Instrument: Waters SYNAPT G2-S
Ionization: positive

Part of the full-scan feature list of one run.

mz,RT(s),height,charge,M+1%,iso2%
589.2934,313,1.7e3,-,-,-
703.3277,313,1.6e3,-,-,-
646.2868,313,1.5e3,-,-,-
742.3426,313,1.5e3,-,-,-
340.1020,313,1.2e3,-,-,-
573.2859,313,1.2e3,-,-,-
453.2186,313,1.1e3,-,-,-
196.0946,313,1.1e3,-,-,-
536.2768,313,1.1e3,-,-,-
201.1237,313,9.2e2,-,-,-
279.6851,317,7.4e3,2,41,-
682.7688,317,1.7e3,2,80,-
465.2448,317,1.5e3,-,-,-
225.1096,317,1.4e3,-,-,-
491.2334,317,1.1e3,-,-,-
391.1968,317,1.1e3,-,-,-
572.3028,317,1.1e3,-,-,-
555.2728,317,9.5e2,-,-,-
829.0921,322,8.3e3,3,132,-
528.7667,322,4.1e3,2,50,-
498.2577,322,4.0e3,-,-,-
250.0931,322,4.0e3,-,-,-
500.2433,322,3.4e3,-,-,-
399.1438,322,2.4e3,-,-,-
662.3381,322,2.0e3,-,-,-
468.2786,322,2.0e3,-,-,-
365.1193,322,1.7e3,-,-,-
232.1538,322,1.5e3,-,-,-
548.2694,322,1.1e3,-,-,-
148.0392,322,1.0e3,-,-,-
641.2872,322,9.2e2,-,-,-
458.2544,322,8.5e2,-,-,-
215.1389,322,7.9e2,-,-,-
658.8345,325,1.0e4,2,65,-
494.2566,325,5.2e3,1,24,-
480.2432,325,3.7e3,-,-,-
343.1351,325,3.1e3,-,-,-
381.2100,325,3.0e3,-,-,-
487.2519,325,2.5e3,-,-,-
197.1288,325,2.3e3,-,-,-
383.2273,325,2.2e3,-,-,-
609.2833,325,1.8e3,-,-,-
167.1044,325,1.3e3,-,-,-
605.3055,325,1.3e3,-,-,-
512.2636,325,1.2e3,-,-,-
536.2648,325,9.9e2,-,-,-
147.0770,325,9.9e2,-,-,-
687.7690,329,6.6e3,-,-,-
590.3005,329,3.8e3,-,-,-
246.1232,329,3.5e3,-,-,-
242.6416,329,3.5e3,-,-,-
484.2741,329,3.1e3,-,-,-
502.7576,329,2.6e3,2,60,-
603.2934,329,1.6e3,-,-,-
535.0768,329,1.4e3,-,-,-
357.2487,334,5.9e3,-,-,-
590.2953,334,4.2e3,-,-,-
582.2963,334,4.1e3,1,45,-
609.2926,334,1.4e3,-,-,-
533.2722,334,1.4e3,-,-,-
516.0874,334,1.4e3,-,-,-
490.2367,334,1.3e3,-,-,-
461.0797,334,1.2e3,-,-,-
600.2930,334,1.1e3,-,-,-
661.3274,334,9.6e2,-,-,-
511.2656,338,1.0e4,-,-,-
541.2624,338,7.8e3,-,-,-
645.3129,338,2.2e3,-,-,-
379.2305,338,1.7e3,-,-,-
149.9528,338,1.6e3,-,-,-
407.2286,338,1.5e3,-,-,-
515.1200,338,1.4e3,-,-,-
603.8540,338,1.4e3,-,-,-
564.7702,338,1.2e3,-,-,-
109.9591,338,1.1e3,-,-,-
591.2867,338,9.0e2,-,-,-
492.1448,343,1.1e4,-,-,-
648.2929,343,7.6e3,-,-,-
541.2822,343,2.2e3,-,-,-
187.0963,343,1.4e3,-,-,-
369.2484,346,2.5e3,-,-,-
105.9633,346,2.5e3,-,-,-
572.2703,346,1.9e3,-,-,-
494.1421,346,1.8e3,-,-,-
513.2751,346,9.7e2,-,-,-
130.9583,346,9.3e2,-,-,-
602.2456,346,7.7e2,-,-,-
732.3207,346,7.6e2,-,-,-
824.1079,351,1.2e4,1,31,-
431.5313,351,1.1e4,2,41,-
808.1425,351,1.0e4,-,-,-
493.7650,351,8.8e3,2,61,-
477.0471,351,7.9e3,1,25,-
412.5574,351,6.0e3,-,-,-
840.0792,351,5.0e3,1,31,-
443.5142,351,4.2e3,-,-,-
439.0153,351,4.2e3,-,-,-
525.2666,351,3.9e3,-,-,-
658.3520,351,3.2e3,-,-,-
346.0378,351,3.1e3,-,-,-
257.1026,351,3.0e3,-,-,-
561.2776,351,2.3e3,-,-,-
550.2734,351,2.1e3,-,-,-
644.3236,351,1.8e3,-,-,-
107.9602,351,1.6e3,-,-,-
379.1928,351,1.3e3,-,-,-
151.9499,351,1.2e3,-,-,-
447.0012,351,1.1e3,-,-,-
439.5168,355,9.7e3,2,34,-
671.0421,355,2.5e3,-,-,-
450.5043,355,2.3e3,-,-,-
243.0864,355,2.0e3,-,-,-
288.0232,355,1.9e3,-,-,-
447.5018,355,1.7e3,-,-,-
413.2647,355,1.5e3,-,-,-
471.2228,355,1.4e3,-,-,-
665.3422,355,1.2e3,-,-,-
213.1099,355,1.0e3,-,-,-
121.9583,355,9.8e2,-,-,-
594.2522,359,4.4e3,2,69,-
136.9316,359,2.8e3,-,-,-
601.3328,359,2.8e3,-,-,-
562.2984,359,1.4e3,-,-,-
220.9344,359,1.3e3,-,-,-
512.7669,359,1.2e3,-,-,-
193.9305,359,7.7e2,-,-,-
407.1867,359,7.2e2,-,-,-
141.9838,359,7.0e2,-,-,-
435.2051,364,8.2e3,-,-,-
206.1518,364,3.8e3,-,-,-
585.7917,364,3.5e3,2,101,-
188.0732,364,3.0e3,-,-,-
198.9399,364,2.4e3,-,-,-
308.0865,364,1.9e3,-,-,-
482.2690,364,1.9e3,-,-,-
137.9877,364,1.9e3,-,-,-
194.8942,364,1.6e3,-,-,-
523.2435,364,1.3e3,-,-,-
254.8562,364,1.3e3,-,-,-
647.3107,364,1.2e3,-,-,-
286.8461,364,1.2e3,-,-,-
100.9573,364,1.2e3,-,-,-
103.9561,364,1.1e3,-,-,-
686.0070,364,1.0e3,-,-,-
112.9675,364,9.0e2,-,-,-
263.1388,367,7.5e3,1,21,-
684.6735,367,5.8e3,3,122,-
141.9588,367,2.7e3,-,-,-
238.8837,367,2.6e3,-,-,-
246.8619,367,2.3e3,-,-,-
240.8811,367,2.2e3,-,-,-
139.9881,367,1.4e3,-,-,-
242.8793,367,1.2e3,-,-,-
551.2717,367,1.1e3,-,-,-
241.8836,367,1.0e3,-,-,-
111.9687,367,9.6e2,-,-,-
264.8995,367,8.9e2,-,-,-
230.8898,372,1.0e4,-,-,-
170.9277,372,3.8e3,-,-,-
186.9003,372,3.0e3,-,-,-
201.8871,372,2.9e3,-,-,-
344.8750,372,2.8e3,-,-,-
156.8900,372,2.7e3,-,-,-
282.9043,372,2.5e3,-,-,-
186.9225,372,2.5e3,-,-,-
140.9175,372,2.2e3,-,-,-
251.1593,372,2.0e3,-,-,-
279.8639,372,1.7e3,-,-,-
262.8609,372,1.6e3,-,-,-
229.8930,372,1.4e3,-,-,-
188.9183,372,1.3e3,-,-,-
350.8910,372,1.2e3,-,-,-
500.2549,372,1.0e3,-,-,-
144.9816,372,9.7e2,-,-,-
682.3272,372,9.0e2,-,-,-
150.9143,372,9.0e2,-,-,-
320.2172,376,9.7e3,-,-,-
191.9407,376,3.0e3,-,-,-
573.3135,376,1.7e3,-,-,-
125.9868,376,1.4e3,-,-,-
184.8851,376,1.4e3,-,-,-
591.7743,376,1.3e3,-,-,-
504.2091,376,7.5e2,-,-,-
658.3381,381,1.6e3,-,-,-
510.2677,381,1.2e3,-,-,-
531.2718,381,9.5e2,-,-,-
484.7537,385,3.3e3,2,65,-
427.1945,385,3.1e3,-,-,-
760.0645,385,2.8e3,-,-,-
129.1027,385,2.2e3,-,-,-
175.1196,385,1.6e3,-,-,-
399.6233,385,1.1e3,-,-,-
789.3782,389,6.5e3,1,29,-
215.1255,389,6.2e3,-,-,-
303.1080,389,4.2e3,-,-,-
603.2659,389,1.9e3,-,-,-
781.7105,389,1.8e3,3,180,-
515.2571,389,1.4e3,-,-,-
495.7394,389,1.3e3,-,-,-
588.2860,389,1.2e3,-,-,-
721.3496,389,9.7e2,-,-,-
307.0797,394,4.9e3,-,-,-
632.3083,394,2.7e3,-,-,-
226.1046,394,2.2e3,-,-,-
423.2188,394,1.7e3,-,-,-
553.2636,394,1.4e3,-,-,-
620.3063,394,1.3e3,-,-,-
539.2454,394,1.2e3,-,-,-
147.1141,394,8.3e2,-,-,-
678.2883,397,7.2e3,-,-,-
190.9332,397,4.4e3,-,-,-
689.2773,397,3.1e3,-,-,-
788.8830,397,2.5e3,1,55,-
527.7551,397,2.5e3,-,-,-
344.2059,397,1.4e3,-,-,-
634.3156,397,1.3e3,-,-,-
605.3021,397,1.3e3,-,-,-
208.9437,397,1.2e3,-,-,-
556.2759,397,1.1e3,-,-,-
686.3465,397,7.6e2,-,-,-
505.7737,402,6.3e3,2,60,-
701.8178,402,2.2e3,-,-,-
712.8105,402,2.2e3,2,74,-
549.2744,402,1.5e3,-,-,-
638.2998,402,1.5e3,-,-,-
551.2879,406,1.9e3,-,-,-
636.2986,406,1.5e3,-,-,-
195.9120,406,1.4e3,-,-,-
567.2579,406,1.2e3,-,-,-
589.2925,406,9.9e2,-,-,-
243.0876,411,5.8e3,-,-,-
415.0974,411,5.3e3,-,-,-
421.1084,411,4.9e3,-,-,-
208.0497,411,4.7e3,-,-,-
525.7708,411,3.5e3,2,49,-
567.2836,411,1.8e3,-,-,-
547.1753,411,1.7e3,-,-,-
621.3077,411,1.6e3,-,-,-
612.2880,411,1.2e3,-,-,-
573.2846,415,4.2e3,-,-,-
763.3674,415,2.8e3,-,-,-
818.3884,415,2.0e3,-,-,-
257.0802,415,1.7e3,-,-,-
268.9100,415,1.2e3,-,-,-
663.3389,418,1.1e4,-,-,-
681.6327,418,9.5e3,-,-,-
596.3041,418,6.2e3,-,-,-
662.7673,418,5.9e3,-,-,-
580.2950,418,5.2e3,-,-,-
594.2510,418,3.7e3,-,-,-
509.2490,418,3.4e3,-,-,-
549.2859,418,1.9e3,-,-,-
686.3387,418,1.8e3,-,-,-
641.2954,418,1.7e3,-,-,-
783.6235,418,1.6e3,-,-,-
733.3746,418,1.2e3,-,-,-
633.3152,418,1.0e3,-,-,-
285.1224,423,1.1e4,-,-,-
292.2012,423,1.0e4,-,-,-
759.7678,423,6.4e3,-,-,-
302.1497,423,6.3e3,-,-,-
780.3883,423,5.2e3,-,-,-
759.9685,423,3.1e3,-,-,-
623.3175,423,3.0e3,-,-,-
736.3503,423,2.4e3,-,-,-
783.3742,423,2.3e3,-,-,-
130.9668,423,2.2e3,-,-,-
461.2519,423,1.9e3,-,-,-
803.3803,423,1.8e3,-,-,-
689.1663,423,1.8e3,-,-,-
601.2864,423,1.7e3,-,-,-
467.2487,423,1.5e3,-,-,-
521.0712,423,1.4e3,-,-,-
692.3046,423,1.2e3,-,-,-
435.2048,427,8.5e3,-,-,-
425.1774,427,5.5e3,-,-,-
793.7736,427,3.7e3,-,-,-
346.2214,427,2.8e3,-,-,-
620.6548,427,2.3e3,-,-,-
743.3487,427,2.2e3,-,-,-
698.3418,427,1.9e3,-,-,-
701.3352,427,1.6e3,-,-,-
676.3215,427,1.6e3,-,-,-
539.2724,427,1.4e3,-,-,-
130.0654,427,1.4e3,-,-,-
805.3678,427,1.3e3,-,-,-
651.3242,427,1.2e3,-,-,-
684.3145,427,1.1e3,-,-,-
509.2609,432,1.1e4,-,-,-
218.0765,432,4.0e3,-,-,-
517.2634,432,3.5e3,-,-,-
760.3610,432,2.1e3,1,75,-
794.3702,432,2.1e3,-,-,-
783.3575,432,1.9e3,-,-,-
769.3437,432,1.7e3,-,-,-
755.7604,432,1.6e3,-,-,-
667.3170,432,1.6e3,-,-,-
716.3655,432,1.6e3,-,-,-
769.9502,432,1.2e3,-,-,-
654.2914,432,1.2e3,-,-,-
785.3673,432,1.2e3,-,-,-
675.3340,432,1.2e3,-,-,-
819.3931,432,1.0e3,-,-,-
758.3547,432,9.8e2,-,-,-
793.1778,436,8.1e3,-,-,-
793.3780,436,7.4e3,-,-,-
791.3764,436,4.1e3,-,-,-
517.5130,436,3.3e3,-,-,-
689.3459,436,3.0e3,-,-,-
791.1776,436,2.8e3,-,-,-
272.1706,436,2.3e3,-,-,-
789.7715,436,2.2e3,-,-,-
297.0579,436,1.2e3,-,-,-
179.0486,441,8.1e3,-,-,-
793.5781,441,4.2e3,-,-,-
263.1388,441,3.8e3,-,-,-
755.5612,441,3.3e3,-,-,-
791.5755,441,2.1e3,-,-,-
741.3580,441,1.9e3,-,-,-
136.0762,441,1.5e3,-,-,-
308.0903,444,7.3e3,-,-,-
789.3747,444,6.5e3,-,-,-
629.8233,444,5.7e3,2,106,-
130.0503,444,5.2e3,-,-,-
792.9769,444,4.8e3,-,-,-
540.2792,444,4.5e3,-,-,-
617.3172,444,2.0e3,-,-,-
766.9477,444,2.0e3,-,-,-
755.1645,444,1.8e3,-,-,-
784.3494,448,2.5e3,-,-,-
769.3587,448,2.0e3,-,-,-
608.3052,448,1.9e3,-,-,-
702.4996,453,1.1e4,-,-,-
619.3170,453,1.0e4,-,-,-
619.0651,453,9.8e3,-,-,-
576.2965,453,7.8e3,-,-,-
707.6462,453,7.7e3,-,-,-
658.3389,453,7.4e3,-,-,-
819.4082,453,6.9e3,-,-,-
707.3575,453,6.1e3,-,-,-
733.3648,453,5.5e3,-,-,-
619.1936,453,5.5e3,-,-,-
635.3264,453,5.0e3,-,-,-
736.3616,453,4.3e3,-,-,-
725.3612,453,4.1e3,-,-,-
681.3438,453,4.0e3,-,-,-
715.3479,453,3.7e3,-,-,-
666.3402,453,3.5e3,-,-,-
699.3580,453,3.4e3,-,-,-
635.3131,453,3.3e3,-,-,-
612.3100,453,3.2e3,-,-,-
704.3514,453,3.1e3,-,-,-
797.4102,453,2.8e3,-,-,-
607.3165,453,2.5e3,-,-,-
624.3225,453,2.5e3,-,-,-
665.3329,453,2.4e3,-,-,-
713.3602,453,2.4e3,-,-,-
711.6533,453,2.3e3,-,-,-
674.3376,453,2.1e3,-,-,-
827.7490,457,1.1e4,-,-,-
562.2940,457,7.8e3,-,-,-
682.3436,457,5.7e3,-,-,-
723.3645,457,5.7e3,-,-,-
689.3494,457,5.0e3,-,-,-
638.3097,457,4.7e3,-,-,-
666.6276,457,4.1e3,-,-,-
832.4147,457,3.9e3,-,-,-
611.3066,457,3.8e3,-,-,-
777.8885,457,2.4e3,-,-,-
718.3569,457,2.3e3,-,-,-
818.4095,457,2.3e3,-,-,-
597.2941,457,2.0e3,-,-,-
102.0134,462,1.0e4,-,-,-
138.9639,462,7.4e3,-,-,-
179.9903,462,5.3e3,-,-,-
166.9588,462,3.5e3,-,-,-
632.3179,462,2.6e3,-,-,-
681.3520,466,7.5e3,-,-,-
485.3568,466,6.9e3,-,-,-
680.9186,466,6.1e3,-,-,-
684.9230,466,3.5e3,-,-,-
630.3355,466,2.7e3,-,-,-
378.9849,466,2.1e3,-,-,-
677.3448,471,6.7e3,-,-,-
335.0210,471,6.0e3,-,-,-
377.2754,471,4.6e3,-,-,-
580.3015,471,3.5e3,-,-,-
777.3995,471,2.4e3,-,-,-
357.0030,471,2.0e3,-,-,-
112.1126,474,1.0e4,-,-,-
129.1390,474,8.3e3,-,-,-
847.8932,474,6.0e3,2,131,-
146.1655,474,4.0e3,-,-,-
595.2793,474,3.6e3,-,-,-
648.3221,474,3.0e3,-,-,-
653.3243,474,2.7e3,-,-,-
230.1163,474,1.8e3,-,-,-
742.3526,474,1.2e3,-,-,-
609.3120,478,5.7e3,-,-,-
539.2780,478,4.4e3,-,-,-
